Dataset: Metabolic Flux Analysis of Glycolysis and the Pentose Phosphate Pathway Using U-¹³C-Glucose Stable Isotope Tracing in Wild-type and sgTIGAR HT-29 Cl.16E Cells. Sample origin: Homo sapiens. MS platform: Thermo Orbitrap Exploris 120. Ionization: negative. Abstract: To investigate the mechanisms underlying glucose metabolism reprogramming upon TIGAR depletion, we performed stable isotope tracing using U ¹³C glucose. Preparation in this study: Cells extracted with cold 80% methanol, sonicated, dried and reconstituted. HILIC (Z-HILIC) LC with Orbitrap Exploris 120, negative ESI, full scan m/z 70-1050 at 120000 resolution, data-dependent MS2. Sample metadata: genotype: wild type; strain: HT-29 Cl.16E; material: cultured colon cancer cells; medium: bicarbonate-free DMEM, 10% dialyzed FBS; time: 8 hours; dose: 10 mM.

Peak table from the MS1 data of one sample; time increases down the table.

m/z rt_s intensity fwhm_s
305.2486 23 1.2e6 3
745.5023 23 8.9e5 3
309.2800 23 6.1e5 3
347.2034 23 5.6e5 3
697.4681 23 4.6e5 1
719.2429 23 4.3e5 2
297.0472 23 3.7e5 4
295.2957 23 3.6e5 4
717.4711 23 3.6e5 3
713.3220 23 3.5e5 2
765.2637 23 3.5e5 1
410.1618 23 3.4e5 1
297.3023 23 3.2e5 4
481.2993 23 3.0e5 3
299.3179 23 2.8e5 2
171.1027 23 2.8e5 4
120.0316 23 2.3e5 11
285.0535 23 1.8e5 2
327.2330 23 1.9e6 3
239.0597 23 1.5e6 4
223.1340 23 1.4e6 2
340.2104 23 7.2e5 3
693.2085 23 6.4e5 2
561.4865 23 5.7e5 2
395.2439 23 5.7e5 3
419.2390 23 5.6e5 1
669.4371 23 4.8e5 2
533.4550 23 4.8e5 2
827.5920 23 4.8e5 2
271.2866 23 4.7e5 3
685.2898 23 4.6e5 2
751.2477 23 4.4e5 2
686.2941 23 4.2e5 2
890.5916 23 3.5e5 4
692.2152 23 3.5e5 2
75.7000 23 3.3e5 2
892.6060 23 3.3e5 3
130.0874 23 3.2e5 4
119.0170 23 2.3e5 6
301.2172 23 1.4e6 4
289.0870 23 1.3e6 2
341.2696 23 8.8e5 3
864.5760 23 7.3e5 4
831.6283 23 7.0e5 5
850.5965 23 5.6e5 3
267.2732 23 5.2e5 3
309.1738 23 4.9e5 2
848.5818 23 3.6e5 2
737.2321 23 2.8e5 2
381.2409 23 2.8e5 2
277.1810 23 1.8e5 5
91.0302 23 1.4e6 1
267.2329 23 1.4e6 3
842.5917 23 1.1e6 5
184.9843 23 9.3e5 1
269.2799 23 9.0e5 2
847.6171 23 9.0e5 5
830.5925 23 7.6e5 5
158.0611 23 7.2e5 2
838.5600 23 6.2e5 5
835.6431 23 5.5e5 4
819.5509 23 5.3e5 2
353.2099 23 4.6e5 2
653.2651 23 4.6e5 2
166.0510 23 4.3e5 1
266.1474 23 3.6e5 2
824.5810 23 3.5e5 3
347.1509 23 2.8e5 2
869.6057 23 2.6e5 3
323.2204 23 2.6e5 4
335.2206 23 2.3e5 2
640.4000 23 2.0e5 2
249.1496 24 1.5e6 2
201.0710 24 1.1e6 3
866.5914 24 8.6e5 3
840.5759 24 8.3e5 4
200.0120 24 8.1e5 2
422.3275 24 5.6e5 3
808.6210 24 4.1e5 2
353.2002 24 4.0e5 3
112.9856 24 3.9e5 4
335.1105 24 3.8e5 1
607.0383 24 3.3e5 3
320.2207 24 3.2e5 2
193.0870 24 2.4e5 4
90.8427 24 2.3e5 4
814.5607 24 1.0e6 5
357.1495 24 9.3e5 4
299.2017 24 9.3e5 2
774.5666 24 8.1e5 5
800.5838 24 5.9e5 4
852.6116 24 5.7e5 2
805.5765 24 4.7e5 5
239.2016 24 4.5e5 3
90.7312 24 4.4e5 2
793.5361 24 4.0e5 7
149.0608 24 3.9e5 3
277.2173 24 3.7e5 3
302.2207 24 3.6e5 3
655.2620 24 3.4e5 2
775.5478 24 3.3e5 2
822.5649 24 2.8e5 2
778.5590 24 2.5e5 3
300.0877 24 2.4e5 3
792.5325 24 2.4e5 2
356.2628 24 1.9e6 3
802.5975 24 1.4e6 5
185.1547 24 1.1e6 4
804.6110 24 1.0e6 4
799.5606 24 8.0e5 3
277.1445 24 6.8e5 2
749.5306 24 6.7e5 2
165.0409 24 6.0e5 2
833.6347 24 5.8e5 5
832.6325 24 5.7e5 4
829.6185 24 4.7e5 5
298.1296 24 4.2e5 7
771.5292 24 3.7e5 3
837.6525 24 3.4e5 2
773.5662 24 3.2e5 4
313.2748 24 2.5e5 2
833.6040 24 2.0e5 3
87.6166 24 2.0e5 5
819.6565 24 2.0e5 4
776.5805 25 1.9e6 4
763.5323 25 1.4e6 5
722.5136 25 1.4e6 4
805.6105 25 1.1e6 5
802.5600 25 9.2e5 4
762.5076 25 8.9e5 4
830.6251 25 7.7e5 5
309.2047 25 7.3e5 3
848.6204 25 5.9e5 3
152.0353 25 5.8e5 1
748.5502 25 4.8e5 6
828.6146 25 4.7e5 6
295.2276 25 4.6e5 4
267.2642 25 4.6e5 2
149.0096 25 4.5e5 2
238.0720 25 4.5e5 1
299.0264 25 3.9e5 2
898.5786 25 3.8e5 6
812.5443 25 3.4e5 4
722.5335 25 2.6e5 4
87.9520 25 2.3e5 2
284.2617 25 2.2e5 3
325.2747 25 1.9e5 2
283.2279 25 1.9e5 2
737.4956 25 1.8e5 3
793.5707 25 1.6e6 5
354.2472 25 1.5e6 3
299.2592 25 1.4e6 4
225.1860 25 1.0e6 3
329.2350 25 9.7e5 4
804.5765 25 8.0e5 5
843.5946 25 6.7e5 5
766.5416 25 6.6e5 4
772.5293 25 5.7e5 4
715.5113 25 5.1e5 4
841.5789 25 4.8e5 3
283.2560 25 4.7e5 2
321.2200 25 4.0e5 2
330.2274 25 2.6e5 2
726.5447 25 2.2e5 2
93.8458 25 2.1e5 4
687.4795 25 2.0e5 4
794.5355 25 1.8e5 3
748.5282 25 1.3e6 3
764.5229 25 8.7e5 3
736.5134 25 7.0e5 4
217.9764 25 6.5e5 1
774.5441 25 5.8e5 4
716.5242 25 4.1e5 4
809.6238 25 3.7e5 5
698.5135 25 2.0e5 4
213.1860 25 1.4e6 2
248.9733 25 8.7e5 2
776.5443 25 6.8e5 6
357.2656 25 5.0e5 3
85.0043 25 4.2e5 5
89.0244 25 2.6e5 2
445.1865 25 2.5e5 2
821.5665 25 2.5e5 4
237.1859 25 2.3e5 1
700.5283 25 2.1e5 3
150.0019 25 2.0e5 1
797.5794 25 1.8e5 1
195.1390 26 1.4e6 2
239.1289 26 1.2e6 2
135.0452 26 1.2e6 2
168.9894 26 8.3e5 5
765.5422 26 7.4e5 5
144.0455 26 6.5e5 1
773.5452 26 3.8e5 5
349.1444 26 3.5e5 5
736.4921 26 3.3e5 4
772.5634 26 3.2e5 3
410.2347 26 2.8e5 4
197.0203 26 2.7e5 1
734.4773 26 2.3e5 1
151.0401 26 6.4e5 1
314.2160 26 5.0e5 3
87.8406 26 4.5e5 4
413.2091 26 4.2e5 3
121.0294 26 3.9e5 3
273.1708 26 3.3e5 2
281.1734 26 2.9e5 2
740.5239 26 2.8e5 5
136.0166 26 2.7e5 1
339.1811 26 2.2e5 2
224.0316 26 1.8e5 4
138.0197 26 1.8e6 1
714.5080 26 9.6e5 5
207.1391 26 3.7e5 3
686.4765 26 3.6e5 5
834.6411 26 3.5e5 5
672.4977 26 2.4e5 4
121.0295 26 1.4e6 1
742.5387 26 6.2e5 5
197.1547 26 5.5e5 4
224.0565 26 4.6e5 1
311.2229 26 4.6e5 4
270.2156 26 3.9e5 3
779.5871 26 3.3e5 4
120.0316 26 3.0e5 7
285.2436 26 2.9e5 4
537.3645 26 2.7e5 4
255.1967 26 2.3e5 3
477.3432 26 1.9e5 3
94.0047 27 4.1e5 1
688.4925 27 3.6e5 5
225.0720 27 3.6e5 1
708.4458 27 2.0e5 3
271.2279 27 1.7e6 4
87.8406 28 2.8e5 2
277.1445 28 7.3e5 2
313.2385 28 3.4e5 5
230.9969 28 6.8e5 1
84.9907 28 2.7e5 1
183.0047 28 1.1e6 1
183.1391 28 3.2e5 4
182.0095 28 2.7e5 1
251.1653 28 2.1e5 3
608.3570 29 1.2e6 5
761.5818 29 9.0e5 5
93.0094 29 1.3e6 1
162.9824 29 8.5e5 1
733.5504 29 3.2e5 6
253.1234 29 3.0e5 2
469.3646 29 1.9e5 4
309.1705 29 2.5e5 4
378.1533 29 2.0e5 2
759.5658 29 6.1e5 5
135.0451 29 5.5e5 1
295.1340 29 4.3e5 3
236.1054 30 1.3e6 2
273.1272 30 9.5e5 5
221.1547 30 7.0e5 2
169.1234 30 3.5e5 2
582.3420 30 3.1e5 6
98.9491 30 2.4e5 1
258.0078 30 2.2e5 1
283.1915 30 2.1e5 4
239.1264 30 7.7e5 2
225.0077 30 3.4e5 2
580.3257 30 7.2e5 5
213.1496 31 3.0e5 4
315.2541 31 2.2e5 5
414.2133 31 5.9e5 3
168.9894 31 6.1e5 8
554.2894 31 5.1e5 4
553.2766 31 4.2e5 4
172.0404 31 4.1e5 1
159.0564 31 1.8e5 1
529.2771 32 5.4e5 4
72.9931 32 2.1e5 3
269.1395 32 7.6e5 2
203.0020 32 2.9e5 1
225.1107 32 2.0e5 1
289.1657 32 3.9e5 2
270.2075 32 3.1e5 2
285.2072 32 2.3e5 3
273.1343 32 2.2e5 2
244.1377 32 2.1e5 2
556.2863 32 1.9e5 5
552.2733 32 1.3e6 4
129.0557 32 9.0e5 1
538.3516 32 4.6e5 3
226.0180 32 2.2e5 1
199.1340 32 2.2e5 2
300.0877 32 2.1e5 2
528.2733 33 1.9e6 4
329.2334 33 1.5e6 2
506.2888 33 1.4e6 4
786.5292 33 1.0e6 3
760.5140 33 9.8e5 2
134.8947 33 6.6e5 5
492.3460 33 6.5e5 4
861.5503 33 4.2e5 3
509.2884 33 3.3e5 2
885.5509 33 3.3e5 3
201.1132 33 3.1e5 2
136.8917 33 2.5e5 3
662.3653 33 2.5e5 2
859.5345 33 2.4e5 2
881.5183 33 2.4e5 2
784.5143 33 2.2e5 2
125.0972 33 2.0e5 2
526.2576 33 1.9e6 3
478.2576 33 1.1e6 2
835.5344 33 1.1e6 2
758.4977 33 9.3e5 3
807.5031 33 6.8e5 2
628.3623 33 6.4e5 2
297.1343 33 6.1e5 1
626.3463 33 5.9e5 2
732.4822 33 5.7e5 2
602.3464 33 5.7e5 2
506.3251 33 5.4e5 2
583.3713 33 5.1e5 2
566.3831 33 5.1e5 2
833.5187 33 5.1e5 2
568.3622 33 4.1e5 2
578.3464 33 3.9e5 2
335.1477 33 3.9e5 1
883.5345 33 3.7e5 3
568.3981 33 3.4e5 2
563.3466 33 3.2e5 2
504.2734 33 2.8e5 3
864.5604 33 2.6e5 2
530.2894 33 2.6e5 4
863.5662 33 2.6e5 2
583.3360 33 2.6e5 2
857.5185 33 2.4e5 2
215.1652 33 2.3e5 1
515.3087 33 2.2e5 2
600.3311 33 2.2e5 1
327.2178 33 2.0e5 2
508.3410 33 1.9e5 2
466.3303 33 1.9e5 2
573.4100 33 1.8e5 2
464.3146 33 1.2e6 2
526.2944 33 9.2e5 2
303.0641 33 7.9e5 1
514.3246 33 7.3e5 1
557.3564 33 6.8e5 2
540.3672 33 6.5e5 2
401.0878 33 5.8e5 1
462.2990 33 4.9e5 2
277.0176 33 4.8e5 1
502.2942 33 4.3e5 2
345.2282 33 3.9e5 1
537.3311 33 3.7e5 2
287.1401 33 3.7e5 1
566.3460 33 3.6e5 2
604.3623 33 3.5e5 2
557.3204 33 3.4e5 2
571.4035 33 3.3e5 1
636.3497 33 3.0e5 2
450.2991 33 2.9e5 2
249.0322 33 2.8e5 1
569.3968 33 2.8e5 2
185.1183 33 2.8e5 1
287.2228 33 2.7e5 2
540.3306 33 2.4e5 1
435.2517 33 2.4e5 2
129.0921 33 2.3e5 2
163.0612 33 2.1e5 2
123.9021 33 2.0e5 2
570.4000 33 2.0e5 2
810.5116 33 2.0e5 2
529.3039 33 1.8e5 2
543.3772 33 1.8e5 2
406.2082 33 1.8e5 2
305.0612 33 1.8e5 1
172.9914 33 1.9e6 1
498.2627 33 1.9e6 2
329.1905 33 1.8e6 1
480.3096 33 1.4e6 2
450.2626 33 1.0e6 2
285.1261 33 9.7e5 1
387.2119 33 9.6e5 1
365.1176 33 8.0e5 1
699.4172 33 7.6e5 2
526.3147 33 7.2e5 2
301.0991 33 7.1e5 1
296.0823 33 7.1e5 1
452.2782 33 5.8e5 2
221.0819 33 5.4e5 1
713.3967 33 4.9e5 2
476.2782 33 4.2e5 1
450.2069 33 4.0e5 1
302.1024 33 3.5e5 1
639.3958 33 3.5e5 2
444.1875 33 3.4e5 1
343.2125 33 3.2e5 1
177.0921 33 3.2e5 1
408.2239 33 3.1e5 1
225.1608 33 2.7e5 1
483.1694 33 2.6e5 1
